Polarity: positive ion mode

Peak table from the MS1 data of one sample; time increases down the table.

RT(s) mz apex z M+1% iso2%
359 546.282 3.4e3 1 26 -
360 479.186 4.5e3 - - -
360 500.273 3.7e3 - - -
360 540.241 3.2e3 - - -
360 516.242 3.2e3 - - -
360 302.214 3.0e3 1 23 -
360 524.278 4.0e3 - - -
360 497.197 3.4e3 - - -
360 473.201 3.3e3 1 22 -
360 258.623 3.1e3 - - -
360 337.270 2.1e3 1 35 -
360 435.291 2.0e3 - - -
360 313.234 2.4e3 - - -
360 234.040 2.3e3 - - -
361 231.908 6.5e3 - - -
361 345.884 6.2e3 - - -
361 319.197 4.7e3 - - -
361 77.039 2.6e3 - - -
361 604.292 8.8e3 - - -
361 566.323 8.2e3 1 28 -
361 321.622 4.7e3 - - -
361 628.290 4.6e3 1 29 -
361 333.622 2.9e3 - - -
361 621.283 2.8e3 - - -
361 520.575 2.8e3 - - -
361 313.635 2.1e3 - - -
362 327.076 3.6e3 1 25 -
363 245.914 2.1e3 - - -
363 437.188 2.4e3 - - -
363 219.896 2.8e3 - - -
364 217.104 3.6e3 - - -
364 414.756 2.1e3 - - -
364 257.979 3.3e3 - - -
365 289.153 3.2e3 - - -
365 606.553 2.2e3 1 30 -
365 201.976 2.1e3 - - -
365 229.139 2.9e3 - - -
365 437.195 2.5e3 - - -
366 261.110 2.5e3 - - -
366 468.370 2.0e3 1 44 -
366 413.271 2.2e3 - - -
366 266.247 2.1e3 - - -
367 330.337 1.3e4 1 22 -
367 370.355 4.2e3 - - -
367 448.340 1.3e4 1 25 -
367 235.169 6.4e3 - - -
367 282.903 4.1e3 - - -
368 448.344 1.2e4 1 26 -
368 386.326 3.3e3 - - -
368 508.339 2.2e3 - - -
368 229.142 3.0e3 - - -
368 528.310 2.2e3 1 41 -
369 454.291 1.2e4 1 19 -
369 424.553 1.1e4 - - -
369 313.273 9.6e3 1 19 -
369 446.324 3.6e3 1 28 -
369 365.132 2.4e3 - - -
369 437.188 2.4e3 - - -
369 476.279 2.1e3 1 35 -
369 301.076 3.6e3 1 20 -
369 246.623 2.8e3 - - -
369 570.354 2.7e3 1 36 -
369 332.332 2.5e3 1 30 -
370 236.999 2.3e3 - - -
370 376.330 2.7e3 1 27 -
370 298.346 2.2e3 - - -
370 266.935 2.1e3 - - -
370 279.233 1.1e4 1 21 -
370 309.625 4.6e3 2 34 -
370 184.985 4.3e3 - - -
370 748.535 2.2e3 - - -
370 580.292 8.8e3 1 29 -
370 761.588 7.2e3 - - -
370 376.337 2.3e3 1 33 -
371 286.310 3.4e3 - - -
371 597.281 2.9e3 1 38 -
371 276.654 2.8e3 - - -
371 291.230 3.1e3 1 20 -
372 272.936 6.9e3 - - -
372 660.485 5.1e3 1 34 -
372 125.083 2.8e3 - - -
372 282.903 3.9e3 - - -
372 261.130 2.2e3 - - -
373 256.954 3.0e3 - - -
373 616.459 6.9e3 1 30 -
373 437.195 2.4e3 - - -
374 572.437 8.4e3 1 29 -
374 758.567 2.3e3 - - -
374 217.104 3.8e3 - - -
374 125.086 3.4e3 - - -
374 504.306 2.9e3 - - -
375 528.410 1.0e4 1 22 -
375 359.189 3.3e3 1 27 -
375 285.221 2.9e3 - - -
375 215.921 2.2e3 - - -
375 229.139 2.9e3 - - -
375 533.370 2.3e3 1 30 -
375 412.342 2.2e3 - - -
375 796.536 9.4e3 1 45 11
375 332.329 6.3e3 1 25 -
375 61.008 5.5e3 - - -
375 489.336 2.3e3 1 35 -
375 261.130 2.3e3 - - -
375 484.385 9.1e3 1 27 -
375 796.542 8.6e3 1 49 13
375 165.987 3.7e3 - - -
375 257.975 2.9e3 - - -
376 546.354 1.2e4 1 27 -
376 445.312 3.9e3 1 27 -
376 292.657 3.0e3 - - -
376 757.466 8.7e3 1 38 -
376 440.357 6.2e3 1 26 -
376 184.983 4.0e3 - - -
376 396.335 3.7e3 1 22 -
376 297.261 3.2e3 - - -
376 292.653 2.7e3 - - -
377 401.286 7.4e3 1 23 -
377 329.209 5.6e3 1 19 -
377 316.231 4.7e3 1 20 -
377 396.330 3.6e3 1 23 -
377 379.303 3.5e3 - - -
377 288.600 2.4e3 - - -
377 449.198 1.2e4 1 17 9
377 454.510 8.2e3 - - -
377 336.309 6.3e3 - - -
377 151.096 5.6e3 - - -
377 490.223 3.7e3 1 36 -
377 352.305 3.4e3 1 20 -
377 375.202 3.3e3 1 22 -
377 530.321 3.1e3 1 30 -
377 282.277 2.9e3 - - -
377 433.229 2.3e3 - - -
377 560.224 2.3e3 - - -
377 255.628 5.7e3 2 27 -
377 538.248 4.9e3 1 38 -
377 380.335 3.8e3 1 22 -
377 691.461 3.5e3 - - -
377 729.415 2.8e3 1 44 -
377 510.211 2.2e3 - - -
378 259.147 2.2e3 - - -
378 692.491 2.0e3 - - -
378 647.436 7.9e3 - - -
378 685.391 5.2e3 1 39 17
378 664.721 5.1e3 - - -
378 513.262 3.1e3 2 51 -
378 258.130 2.8e3 - - -
378 494.289 1.2e4 2 46 -
378 296.620 2.2e3 - - -
379 564.312 1.1e4 1 34 21
379 502.347 8.2e3 1 26 -
379 184.072 6.9e3 - - -
379 289.177 6.4e3 - - -
379 602.273 5.5e3 - - -
379 318.118 4.8e3 - - -
379 269.643 4.5e3 - - -
379 497.972 4.5e3 - - -
379 524.297 4.2e3 2 34 -
379 618.246 4.0e3 - - -
379 595.261 3.6e3 1 32 -
379 356.528 3.1e3 3 53 -
379 664.245 3.1e3 - - -
379 991.670 2.9e3 - - -
379 570.265 2.8e3 - - -
379 565.783 2.6e3 - - -
379 534.790 2.2e3 - - -
379 343.195 2.2e3 - - -
379 301.633 9.8e3 2 44 -
379 526.301 8.3e3 2 55 -
379 280.170 7.8e3 - - -
379 507.322 7.0e3 2 59 -
379 586.305 5.6e3 - - -
379 177.957 4.5e3 - - -
379 665.259 4.2e3 1 33 -
379 557.797 3.8e3 2 49 -
379 277.665 3.3e3 - - -
379 648.457 3.2e3 - - -
379 297.146 3.2e3 2 37 -
379 374.188 3.1e3 - - -
379 258.643 2.8e3 - - -
379 327.120 2.5e3 2 51 -
379 236.999 2.1e3 - - -
379 603.408 1.0e4 - - -
379 641.365 6.8e3 1 36 13
379 450.355 6.6e3 1 28 -
379 619.263 3.4e3 - - -
379 475.216 3.0e3 - - -
379 326.111 2.5e3 - - -
379 762.971 2.4e3 2 89 -
379 289.675 2.4e3 2 58 -
379 304.610 2.1e3 - - -
380 528.315 2.0e3 - - -
380 604.433 4.2e3 - - -
380 165.990 3.6e3 - - -
380 366.336 8.4e3 1 27 -
380 544.337 4.7e3 1 24 -
380 321.181 2.6e3 - - -
381 370.351 3.7e3 - - -
381 280.653 7.5e3 - - -
381 547.233 2.8e3 - - -
381 261.127 2.1e3 - - -
